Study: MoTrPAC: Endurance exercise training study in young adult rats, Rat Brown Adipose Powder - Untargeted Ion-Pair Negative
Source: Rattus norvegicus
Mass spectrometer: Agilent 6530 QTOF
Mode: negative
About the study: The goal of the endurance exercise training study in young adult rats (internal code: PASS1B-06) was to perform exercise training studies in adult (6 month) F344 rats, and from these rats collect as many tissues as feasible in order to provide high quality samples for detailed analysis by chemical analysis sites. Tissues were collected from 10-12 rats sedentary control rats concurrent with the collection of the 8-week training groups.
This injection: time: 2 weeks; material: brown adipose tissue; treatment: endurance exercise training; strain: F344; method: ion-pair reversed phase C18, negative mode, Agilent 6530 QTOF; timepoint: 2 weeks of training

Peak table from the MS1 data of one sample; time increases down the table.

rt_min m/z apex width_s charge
15.27 974.628 3.8e3 4 -
15.27 513.311 3.1e3 5 -
15.27 566.501 2.5e3 4 -
15.27 877.164 2.3e3 3 -
15.28 1032.588 1.2e4 5 1
15.28 534.282 9.2e3 5 1
15.28 1079.672 6.1e3 5 -
15.28 362.196 6.0e3 5 -
15.28 1117.565 4.9e3 5 -
15.28 359.220 4.8e3 5 -
15.28 528.475 4.4e3 14 1
15.28 515.274 4.3e3 5 1
15.28 814.258 2.4e3 12 -
15.28 796.550 2.3e3 4 -
15.28 1075.693 2.3e3 5 -
15.30 1134.656 5.5e3 5 1
15.30 382.296 4.1e3 5 -
15.30 905.566 3.9e3 6 1
15.30 806.502 3.8e3 9 -
15.30 143.992 3.8e3 18 -
15.30 385.271 3.1e3 4 -
15.30 718.353 2.6e3 7 -
15.32 455.411 8.6e3 4 -
15.32 540.332 7.5e3 6 1
15.32 807.509 3.8e3 6 1
15.32 820.516 3.7e3 9 1
15.32 313.177 3.6e3 4 -
15.32 724.302 3.3e3 8 1
15.32 804.537 3.0e3 4 -
15.32 1131.680 2.9e3 4 1
15.32 394.184 2.7e3 5 -
15.32 477.393 2.6e3 5 -
15.32 391.208 2.4e3 5 -
15.33 721.327 3.3e3 9 1
15.33 494.214 3.3e3 6 -
15.33 353.217 2.9e3 10 -
15.33 904.567 2.7e3 6 -
15.33 792.485 2.2e3 8 1
15.35 1045.667 8.1e3 5 1
15.35 950.387 8.0e3 6 1
15.35 982.208 7.6e3 15 1
15.35 484.364 6.1e3 6 1
15.35 351.221 6.0e3 5 -
15.35 381.247 5.5e3 12 -
15.35 1094.649 4.3e3 5 1
15.35 487.341 3.4e3 6 1
15.35 1067.648 3.1e3 6 -
15.35 569.345 2.7e3 7 -
15.35 1152.624 2.5e3 5 -
15.37 413.291 9.7e3 4 1
15.37 572.317 8.9e3 6 1
15.37 608.357 4.6e3 7 -
15.37 1067.186 4.4e3 6 1
15.37 1152.163 3.3e3 10 1
15.37 742.272 2.7e3 5 1
15.37 1026.319 2.3e3 11 1
15.37 704.298 2.2e3 5 -
15.38 1058.603 1.1e4 5 1
15.38 321.210 8.3e3 4 1
15.38 684.298 7.0e3 5 -
15.38 1143.581 6.6e3 5 1
15.38 481.306 3.4e3 5 -
15.38 966.639 3.0e3 5 1
15.38 645.277 3.0e3 6 -
15.38 547.324 2.3e3 6 -
15.40 979.575 5.7e3 5 -
15.40 903.181 5.6e3 7 1
15.40 541.291 5.2e3 5 1
15.40 561.301 5.1e3 5 -
15.40 1064.554 4.3e3 5 1
15.40 1163.646 4.3e3 7 1
15.40 363.222 2.5e3 5 -
15.40 1158.115 2.2e3 6 -
15.42 1078.668 1.1e4 6 1
15.42 818.204 1.0e4 6 1
15.42 1084.619 7.2e3 5 1
15.42 435.252 7.2e3 7 -
15.42 665.341 6.3e3 8 1
15.42 662.365 5.7e3 8 1
15.42 988.159 4.7e3 7 1
15.42 1052.334 4.2e3 10 1
15.42 1169.597 3.8e3 5 1
15.42 609.352 3.4e3 5 -
15.42 1073.136 3.0e3 7 1
15.42 613.289 2.7e3 5 -
15.42 506.327 2.2e3 8 -
15.43 1104.684 7.1e3 5 1
15.43 774.565 6.7e3 5 1
15.43 729.385 6.7e3 5 -
15.43 498.248 5.4e3 7 -
15.43 633.352 5.4e3 5 1
15.43 748.551 4.7e3 5 1
15.43 729.422 3.2e3 9 -
15.43 1189.660 2.8e3 5 1
15.43 630.376 2.6e3 5 -
15.43 715.371 2.4e3 4 -
15.45 923.246 9.7e3 7 1
15.45 395.250 7.3e3 5 -
15.45 1008.224 6.4e3 6 1
15.45 1093.200 5.6e3 5 -
15.45 507.442 3.8e3 4 -
15.45 1178.180 3.4e3 5 -
15.45 529.430 2.8e3 11 -
15.45 821.434 2.8e3 5 -
15.45 420.199 2.6e3 5 -
15.47 848.580 7.1e3 4 1
15.47 822.568 6.5e3 7 1
15.47 486.877 6.3e3 5 -
15.47 656.832 6.2e3 5 -
15.47 571.855 5.3e3 5 -
15.47 509.146 2.9e3 4 -
15.47 911.765 2.8e3 3 -
15.47 996.741 2.3e3 4 -
15.47 457.401 2.2e3 7 -
15.47 491.239 2.2e3 4 -
15.48 511.305 6.5e3 6 -
15.48 655.472 4.7e3 5 -
15.48 677.456 4.7e3 4 -
15.48 494.214 3.2e3 5 -
15.50 1120.666 7.2e3 5 1
15.50 439.273 5.8e3 5 -
15.50 1179.630 4.2e3 7 1
15.50 949.541 3.1e3 5 -
15.50 941.236 2.2e3 8 -
15.52 1094.653 9.7e3 6 1
15.52 766.302 6.7e3 5 1
15.52 763.326 5.7e3 5 1
15.52 640.348 2.8e3 7 1
15.52 595.366 2.4e3 5 -
15.53 241.217 8.7e3 6 1
15.53 483.301 3.7e3 5 -
15.53 518.287 2.5e3 5 -
15.53 494.328 2.4e3 11 -
15.55 925.541 1.0e4 4 1
15.55 521.261 7.5e3 7 1
15.55 743.446 3.2e3 7 1
15.55 527.327 2.9e3 5 -
15.55 1143.570 2.7e3 4 -
15.55 499.279 2.3e3 6 -
15.55 526.458 2.3e3 11 -
15.55 1059.595 2.2e3 5 -
15.57 1109.185 8.6e3 9 1
15.57 798.566 5.7e3 5 1
15.57 1194.163 5.6e3 9 1
15.57 606.239 5.1e3 6 1
15.57 824.587 3.1e3 6 1
15.57 504.311 2.5e3 6 -
15.58 470.214 7.9e3 6 1
15.58 538.351 7.9e3 6 1
15.58 467.240 5.4e3 6 1
15.58 737.487 4.8e3 5 1
15.58 485.145 4.7e3 6 1
15.58 714.433 3.7e3 4 1
15.58 782.569 3.2e3 4 -
15.58 691.217 3.2e3 7 1
15.58 711.456 3.1e3 4 -
15.58 776.193 2.7e3 7 -
15.58 482.169 2.6e3 4 -
15.60 609.351 5.9e3 5 1
15.60 544.283 4.8e3 32 -
15.60 708.396 2.7e3 7 -
15.60 606.377 2.6e3 7 1
15.60 625.337 2.3e3 6 -
15.60 626.305 2.3e3 7 -
15.62 466.295 6.8e3 6 -
15.62 631.260 6.5e3 6 -
15.62 475.246 6.1e3 5 -
15.62 716.238 5.9e3 6 -
15.62 594.343 5.4e3 6 -
15.62 801.215 4.4e3 5 -
15.62 358.297 3.4e3 5 -
15.62 886.193 3.3e3 5 1
15.62 971.172 3.1e3 5 1
15.62 520.314 2.7e3 7 -
15.62 560.226 2.6e3 5 -
15.62 812.583 2.5e3 4 1
15.62 505.374 2.3e3 6 -
15.62 457.317 2.2e3 7 -
15.63 605.455 9.2e3 4 1
15.63 656.315 7.7e3 6 1
15.63 596.281 6.4e3 4 -
15.63 996.224 3.5e3 6 1
15.63 546.284 3.0e3 7 -
15.63 645.202 2.8e3 5 -
15.63 897.232 2.7e3 14 1
15.63 650.369 2.3e3 14 1
15.65 788.582 7.8e3 5 1
15.65 826.270 7.0e3 6 1
15.65 547.278 6.6e3 7 -
15.65 632.258 5.8e3 6 1
15.65 911.247 5.2e3 6 1
15.65 717.235 4.6e3 6 1
15.65 741.292 4.3e3 7 1
15.65 774.565 4.1e3 6 -
15.65 802.212 3.9e3 7 1
15.65 528.217 2.8e3 6 -
15.65 458.169 2.8e3 7 -
15.65 1081.203 2.7e3 6 1
15.65 1166.177 2.4e3 7 1
15.67 663.458 1.1e4 4 1
